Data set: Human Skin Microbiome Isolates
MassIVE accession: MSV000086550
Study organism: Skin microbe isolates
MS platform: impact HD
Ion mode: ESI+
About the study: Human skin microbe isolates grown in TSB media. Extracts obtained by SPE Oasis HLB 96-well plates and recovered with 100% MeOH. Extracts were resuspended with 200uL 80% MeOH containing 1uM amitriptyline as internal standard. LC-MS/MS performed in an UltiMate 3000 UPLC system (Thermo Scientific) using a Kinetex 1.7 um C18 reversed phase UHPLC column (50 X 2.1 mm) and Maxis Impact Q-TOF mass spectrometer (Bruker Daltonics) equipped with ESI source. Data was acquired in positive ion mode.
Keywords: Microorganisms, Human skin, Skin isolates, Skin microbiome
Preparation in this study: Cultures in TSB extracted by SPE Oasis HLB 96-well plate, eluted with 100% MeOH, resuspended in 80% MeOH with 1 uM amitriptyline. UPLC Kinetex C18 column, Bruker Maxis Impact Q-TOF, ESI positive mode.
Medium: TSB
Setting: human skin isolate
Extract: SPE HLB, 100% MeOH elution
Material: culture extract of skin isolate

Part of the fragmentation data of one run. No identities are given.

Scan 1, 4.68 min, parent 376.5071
| mz | relative abundance (%) |
| :--- | :--- |
| 130.9759 | 24 |
| 148.9887 | 39 |
| 211.0603 | 29 |
| 223.0311 | 30 |
| 318.2299 | 16 |
| 319.1234 | 16 |
| 343.1640 | 49 |
| 358.1889 | 100 |
| 359.1880 | 21 |
| 360.1898 | 11 |

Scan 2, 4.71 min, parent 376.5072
| mz | relative abundance (%) |
| :--- | :--- |
| 112.9600 | 15 |
| 129.0775 | 19 |
| 130.9752 | 73 |
| 148.9879 | 47 |
| 166.9992 | 39 |
| 211.0632 | 15 |
| 223.0297 | 36 |
| 320.2495 | 15 |
| 343.1657 | 22 |
| 358.1884 | 100 |

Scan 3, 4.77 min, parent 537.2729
| mz | relative abundance (%) |
| :--- | :--- |
| 120.0525 | 6 |
| 129.0753 | 7 |
| 263.1240 | 14 |
| 405.1564 | 6 |
| 423.1704 | 7 |
| 443.1677 | 12 |
| 461.1844 | 100 |
| 462.1874 | 19 |
| 479.1932 | 22 |
| 480.1965 | 7 |

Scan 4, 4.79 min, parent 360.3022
| mz | relative abundance (%) |
| :--- | :--- |
| 83.0524 | 5 |
| 109.0720 | 3 |
| 114.0630 | 10 |
| 130.9759 | 5 |
| 132.0757 | 55 |
| 133.0765 | 9 |
| 148.9875 | 5 |
| 255.2160 | 100 |
| 256.2200 | 13 |
| 360.3020 | 14 |

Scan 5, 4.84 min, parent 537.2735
| mz | relative abundance (%) |
| :--- | :--- |
| 129.0755 | 7 |
| 169.1113 | 8 |
| 263.1244 | 20 |
| 405.1576 | 8 |
| 443.1749 | 29 |
| 461.1837 | 100 |
| 462.1870 | 27 |
| 463.1864 | 9 |
| 479.1948 | 27 |
| 480.1991 | 7 |

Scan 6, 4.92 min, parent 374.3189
| mz | relative abundance (%) |
| :--- | :--- |
| 98.9446 | 3 |
| 130.9749 | 11 |
| 148.9878 | 11 |
| 223.0299 | 7 |
| 255.2169 | 100 |
| 256.2208 | 13 |
| 257.2256 | 2 |
| 318.2253 | 4 |
| 343.1694 | 5 |
| 358.1893 | 4 |

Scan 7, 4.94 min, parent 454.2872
| mz | relative abundance (%) |
| :--- | :--- |
| 98.9518 | 5 |
| 129.0748 | 5 |
| 130.9746 | 13 |
| 148.9899 | 7 |
| 154.9856 | 5 |
| 223.0309 | 6 |
| 282.2667 | 23 |
| 283.2685 | 8 |
| 313.2610 | 100 |
| 314.2688 | 38 |

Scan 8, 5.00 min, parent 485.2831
| mz | relative abundance (%) |
| :--- | :--- |
| 71.0507 | 3 |
| 85.0677 | 3 |
| 95.0540 | 4 |
| 98.9537 | 10 |
| 109.0709 | 3 |
| 123.0893 | 2 |
| 154.9876 | 15 |
| 173.0006 | 7 |
| 313.2622 | 100 |
| 314.2659 | 31 |

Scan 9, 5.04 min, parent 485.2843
| mz | relative abundance (%) |
| :--- | :--- |
| 129.0762 | 10 |
| 154.9879 | 12 |
| 167.0003 | 5 |
| 177.0683 | 6 |
| 211.1256 | 7 |
| 283.2496 | 12 |
| 313.2627 | 100 |
| 314.2655 | 28 |

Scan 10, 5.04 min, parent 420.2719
| mz | relative abundance (%) |
| :--- | :--- |
| 112.9602 | 19 |
| 119.9851 | 30 |
| 130.9764 | 99 |
| 148.9870 | 62 |
| 167.0018 | 29 |
| 179.0157 | 100 |
| 299.2481 | 21 |
| 312.2413 | 21 |
| 344.2148 | 25 |
| 393.9654 | 23 |

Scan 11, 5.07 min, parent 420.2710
| mz | relative abundance (%) |
| :--- | :--- |
| 98.9430 | 13 |
| 112.9641 | 12 |
| 119.9831 | 24 |
| 130.9746 | 100 |
| 148.9863 | 51 |
| 160.0219 | 14 |
| 166.9991 | 33 |
| 179.0161 | 83 |
| 211.1287 | 15 |
| 312.2444 | 16 |

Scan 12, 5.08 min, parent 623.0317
| mz | relative abundance (%) |
| :--- | :--- |
| 331.9439 | 13 |
| 393.9629 | 24 |
| 413.9704 | 15 |
| 415.9659 | 14 |
| 455.9821 | 21 |
| 475.9904 | 23 |
| 477.9850 | 40 |
| 540.0035 | 100 |
| 558.0150 | 31 |
| 623.0314 | 78 |

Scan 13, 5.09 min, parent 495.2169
| mz | relative abundance (%) |
| :--- | :--- |
| 105.0038 | 68 |
| 155.0582 | 7 |
| 195.0649 | 6 |
| 211.0590 | 16 |
| 212.0693 | 7 |
| 437.1796 | 7 |
| 439.1547 | 12 |
| 440.1537 | 7 |
| 478.2122 | 9 |
| 495.2153 | 100 |

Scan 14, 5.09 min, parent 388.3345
| mz | relative abundance (%) |
| :--- | :--- |
| 129.0766 | 5 |
| 130.9762 | 11 |
| 247.0281 | 6 |
| 255.2182 | 35 |
| 256.2196 | 7 |
| 269.2324 | 100 |
| 270.2356 | 22 |
| 326.3059 | 5 |
| 388.3354 | 7 |

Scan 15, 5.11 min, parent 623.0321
| mz | relative abundance (%) |
| :--- | :--- |
| 331.9428 | 14 |
| 393.9630 | 25 |
| 413.9711 | 16 |
| 415.9657 | 15 |
| 455.9824 | 23 |
| 475.9900 | 24 |
| 477.9850 | 38 |
| 540.0034 | 100 |
| 558.0144 | 35 |
| 623.0317 | 73 |

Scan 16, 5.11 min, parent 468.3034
| mz | relative abundance (%) |
| :--- | :--- |
| 129.0773 | 7 |
| 130.9747 | 10 |
| 148.9896 | 10 |
| 154.9880 | 8 |
| 184.9705 | 7 |
| 269.2308 | 7 |
| 296.2787 | 17 |
| 313.2580 | 8 |
| 327.2794 | 100 |
| 328.2831 | 32 |

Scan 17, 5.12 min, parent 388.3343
| mz | relative abundance (%) |
| :--- | :--- |
| 147.0514 | 3 |
| 167.0022 | 3 |
| 255.2169 | 29 |
| 256.2189 | 7 |
| 269.2327 | 100 |
| 270.2366 | 19 |
| 271.2383 | 4 |
| 388.3329 | 6 |

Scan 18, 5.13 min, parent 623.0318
| mz | relative abundance (%) |
| :--- | :--- |
| 331.9445 | 14 |
| 393.9638 | 28 |
| 413.9709 | 17 |
| 415.9666 | 15 |
| 455.9824 | 24 |
| 475.9899 | 25 |
| 477.9858 | 42 |
| 540.0043 | 100 |
| 558.0153 | 35 |
| 623.0316 | 73 |

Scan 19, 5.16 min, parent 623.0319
| mz | relative abundance (%) |
| :--- | :--- |
| 331.9441 | 13 |
| 393.9633 | 25 |
| 413.9702 | 16 |
| 415.9669 | 15 |
| 455.9824 | 22 |
| 475.9893 | 24 |
| 477.9845 | 41 |
| 540.0034 | 100 |
| 558.0148 | 31 |
| 623.0316 | 78 |

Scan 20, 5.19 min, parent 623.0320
| mz | relative abundance (%) |
| :--- | :--- |
| 331.9442 | 13 |
| 393.9633 | 25 |
| 413.9714 | 16 |
| 415.9661 | 14 |
| 455.9833 | 19 |
| 475.9897 | 24 |
| 477.9851 | 39 |
| 540.0040 | 100 |
| 558.0148 | 34 |
| 623.0312 | 79 |

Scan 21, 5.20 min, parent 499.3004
| mz | relative abundance (%) |
| :--- | :--- |
| 98.9533 | 11 |
| 109.0717 | 4 |
| 123.0913 | 5 |
| 129.0734 | 4 |
| 154.9854 | 14 |
| 166.9983 | 4 |
| 173.0000 | 8 |
| 327.2782 | 100 |
| 328.2825 | 26 |
| 497.2777 | 5 |

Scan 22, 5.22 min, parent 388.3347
| mz | relative abundance (%) |
| :--- | :--- |
| 70.0287 | 3 |
| 88.0434 | 5 |
| 114.0633 | 9 |
| 132.0754 | 74 |
| 133.0794 | 4 |
| 150.0876 | 6 |
| 283.2500 | 100 |
| 284.2545 | 20 |
| 388.3346 | 11 |

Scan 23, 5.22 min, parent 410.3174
| mz | relative abundance (%) |
| :--- | :--- |
| 114.0645 | 9 |
| 132.0757 | 78 |
| 133.0809 | 4 |
| 295.2518 | 7 |
| 299.2422 | 5 |
| 410.3174 | 100 |

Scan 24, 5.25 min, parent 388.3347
| mz | relative abundance (%) |
| :--- | :--- |
| 70.0296 | 4 |
| 88.0441 | 6 |
| 114.0629 | 10 |
| 130.9753 | 2 |
| 132.0754 | 67 |
| 133.0783 | 8 |
| 150.0882 | 5 |
| 283.2498 | 100 |
| 284.2548 | 18 |
| 388.3330 | 10 |

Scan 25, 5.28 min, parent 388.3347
| mz | relative abundance (%) |
| :--- | :--- |
| 88.0426 | 7 |
| 114.0629 | 8 |
| 132.0758 | 90 |
| 133.0795 | 4 |
| 150.0880 | 9 |
| 223.0438 | 5 |
| 225.0257 | 8 |
| 283.2495 | 100 |
| 284.2531 | 26 |
| 388.3366 | 14 |

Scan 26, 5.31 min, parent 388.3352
| mz | relative abundance (%) |
| :--- | :--- |
| 114.0621 | 15 |
| 132.0750 | 72 |
| 207.0112 | 19 |
| 223.0465 | 39 |
| 225.0261 | 76 |
| 226.0272 | 14 |
| 283.2504 | 100 |
| 284.2561 | 21 |
| 299.0487 | 28 |
| 388.3354 | 13 |

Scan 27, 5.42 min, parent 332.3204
| mz | relative abundance (%) |
| :--- | :--- |
| 91.0224 | 100 |
| 92.0262 | 10 |
| 120.0557 | 4 |
| 240.2530 | 79 |
| 241.2554 | 20 |
| 332.3215 | 77 |

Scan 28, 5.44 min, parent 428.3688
| mz | relative abundance (%) |
| :--- | :--- |
| 309.2670 | 100 |
| 310.2717 | 26 |
| 324.3136 | 6 |
| 428.3665 | 12 |

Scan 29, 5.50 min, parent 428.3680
| mz | relative abundance (%) |
| :--- | :--- |
| 95.0549 | 4 |
| 109.0717 | 2 |
| 121.0739 | 3 |
| 155.0576 | 3 |
| 223.0320 | 2 |
| 309.2670 | 100 |
| 310.2715 | 23 |
| 311.2807 | 4 |
| 324.3191 | 4 |
| 428.3719 | 3 |

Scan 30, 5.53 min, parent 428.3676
| mz | relative abundance (%) |
| :--- | :--- |
| 121.0713 | 3 |
| 130.9745 | 3 |
| 309.2679 | 100 |
| 310.2703 | 24 |
| 311.2700 | 5 |
| 324.3109 | 5 |
